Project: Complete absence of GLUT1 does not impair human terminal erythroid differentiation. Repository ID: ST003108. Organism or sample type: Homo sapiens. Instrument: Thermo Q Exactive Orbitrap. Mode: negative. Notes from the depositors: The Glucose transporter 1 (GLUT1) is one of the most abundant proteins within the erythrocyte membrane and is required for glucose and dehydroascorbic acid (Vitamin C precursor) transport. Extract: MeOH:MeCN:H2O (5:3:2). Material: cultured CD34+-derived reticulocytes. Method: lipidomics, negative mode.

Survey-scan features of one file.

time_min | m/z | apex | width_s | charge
1.71 | 202.9867 | 2.5e4 | 42 | -
1.71 | 227.1285 | 2.5e4 | 40 | -
1.71 | 230.9770 | 2.4e4 | 37 | -
1.71 | 229.1803 | 2.3e4 | 13 | -
1.71 | 182.0087 | 2.3e4 | 57 | -
1.71 | 152.0817 | 2.2e4 | 22 | -
1.71 | 262.1557 | 2.1e4 | 17 | -
1.71 | 239.1286 | 2.1e4 | 60 | -
1.71 | 1158.1681 | 2.0e4 | 14 | 1
1.71 | 167.0896 | 2.0e4 | 11 | -
1.71 | 146.0810 | 1.9e4 | 12 | -
1.71 | 201.9050 | 1.9e4 | 12 | -
1.71 | 194.0929 | 1.9e4 | 41 | -
1.71 | 148.0505 | 1.9e4 | 45 | -
1.71 | 316.9788 | 1.8e4 | 44 | -
1.71 | 164.0707 | 1.7e4 | 43 | -
1.71 | 200.1286 | 1.7e4 | 20 | -
1.71 | 231.1429 | 1.7e4 | 24 | -
1.71 | 223.0818 | 1.6e4 | 24 | -
1.71 | 157.0608 | 1.6e4 | 46 | -
1.71 | 817.1565 | 1.5e4 | 19 | -
1.71 | 223.0192 | 1.4e4 | 27 | -
1.71 | 309.2073 | 1.4e4 | 4 | -
1.71 | 315.0756 | 1.3e4 | 6 | -
1.72 | 283.1371 | 3.0e4 | 2 | -
1.72 | 439.2703 | 2.9e4 | 2 | -
1.72 | 367.2124 | 2.0e4 | 14 | -
1.72 | 188.0821 | 1.7e4 | 39 | -
1.72 | 146.0712 | 1.4e4 | 12 | -
1.72 | 181.0861 | 1.4e4 | 17 | -
1.72 | 242.0052 | 1.3e4 | 20 | -
1.73 | 456.2239 | 1.1e5 | 2 | 1
1.73 | 289.1297 | 5.5e4 | 2 | -
1.73 | 225.1492 | 3.2e4 | 17 | -
1.73 | 337.2385 | 2.6e4 | 9 | -
1.73 | 176.8581 | 1.3e4 | 25 | -
1.74 | 171.0191 | 2.7e4 | 67 | -
1.75 | 277.1452 | 4.2e4 | 3 | -
1.75 | 661.2761 | 3.2e4 | 2 | -
1.75 | 409.2594 | 2.2e4 | 2 | -
1.75 | 179.8593 | 1.2e4 | 2 | -
1.75 | 758.0466 | 5.2e4 | 2 | 1
1.75 | 855.0344 | 4.8e4 | 2 | 1
1.75 | 409.2232 | 4.7e4 | 2 | -
1.75 | 755.0723 | 3.7e4 | 2 | -
1.75 | 635.1408 | 3.6e4 | 2 | -
1.75 | 162.9388 | 1.3e4 | 5 | -
1.76 | 194.0815 | 1.9e5 | 3 | 1
1.76 | 719.3442 | 8.5e4 | 3 | 1
1.76 | 267.1965 | 4.0e4 | 18 | -
1.76 | 506.9893 | 3.0e4 | 2 | -
1.76 | 442.9935 | 2.8e4 | 2 | -
1.76 | 722.3191 | 1.8e4 | 3 | -
1.76 | 323.1864 | 1.6e4 | 4 | -
1.76 | 594.3411 | 1.5e4 | 2 | -
1.76 | 187.0090 | 1.4e4 | 30 | -
1.76 | 181.1589 | 1.3e4 | 4 | -
1.76 | 175.1331 | 8.7e3 | 3 | -
1.77 | 261.1497 | 1.1e5 | 2 | -
1.77 | 659.3232 | 2.6e4 | 3 | -
1.77 | 218.9986 | 1.0e4 | 5 | -
1.78 | 219.1749 | 1.8e4 | 4 | -
1.78 | 250.1195 | 1.4e4 | 11 | -
1.78 | 134.0460 | 1.3e4 | 5 | -
1.78 | 136.0504 | 1.1e4 | 5 | -
1.78 | 241.1191 | 1.0e4 | 4 | -
1.78 | 204.0258 | 1.0e4 | 6 | -
1.78 | 214.1081 | 9.2e3 | 3 | -
1.78 | 826.5442 | 9.2e4 | 7 | 1
1.78 | 291.1967 | 3.5e4 | 4 | -
1.78 | 445.1997 | 1.4e4 | 3 | -
1.78 | 267.1714 | 1.3e4 | 21 | -
1.78 | 182.1178 | 9.7e3 | 4 | -
1.78 | 162.0187 | 9.6e3 | 4 | -
1.79 | 271.2279 | 2.1e5 | 16 | 1
1.79 | 365.2333 | 3.4e4 | 2 | -
1.79 | 283.1552 | 2.6e4 | 2 | -
1.79 | 437.2082 | 1.2e4 | 4 | -
1.79 | 216.9917 | 9.0e3 | 5 | -
1.80 | 407.2439 | 1.0e5 | 2 | 1
1.80 | 313.2386 | 5.7e4 | 4 | -
1.80 | 315.2540 | 4.0e4 | 3 | -
1.80 | 399.2752 | 1.3e4 | 6 | -
1.80 | 132.0442 | 1.3e4 | 10 | -
1.80 | 237.1242 | 1.2e4 | 10 | -
1.80 | 225.1604 | 1.1e4 | 9 | -
1.80 | 171.0767 | 1.1e4 | 5 | -
1.80 | 203.9994 | 1.1e4 | 3 | -
1.80 | 174.9332 | 1.0e4 | 3 | -
1.81 | 465.2858 | 5.9e4 | 2 | -
1.81 | 243.1964 | 5.6e4 | 3 | -
1.81 | 136.0392 | 1.3e4 | 19 | -
1.81 | 177.0660 | 1.1e4 | 5 | -
1.82 | 775.3697 | 2.2e4 | 3 | -
1.82 | 142.0861 | 1.3e4 | 17 | -
1.82 | 203.0930 | 1.2e4 | 8 | -
1.82 | 192.1022 | 1.1e4 | 6 | -
1.83 | 197.1540 | 7.0e4 | 14 | 1
1.83 | 335.0111 | 3.9e4 | 2 | -
1.83 | 361.2386 | 3.0e4 | 5 | -
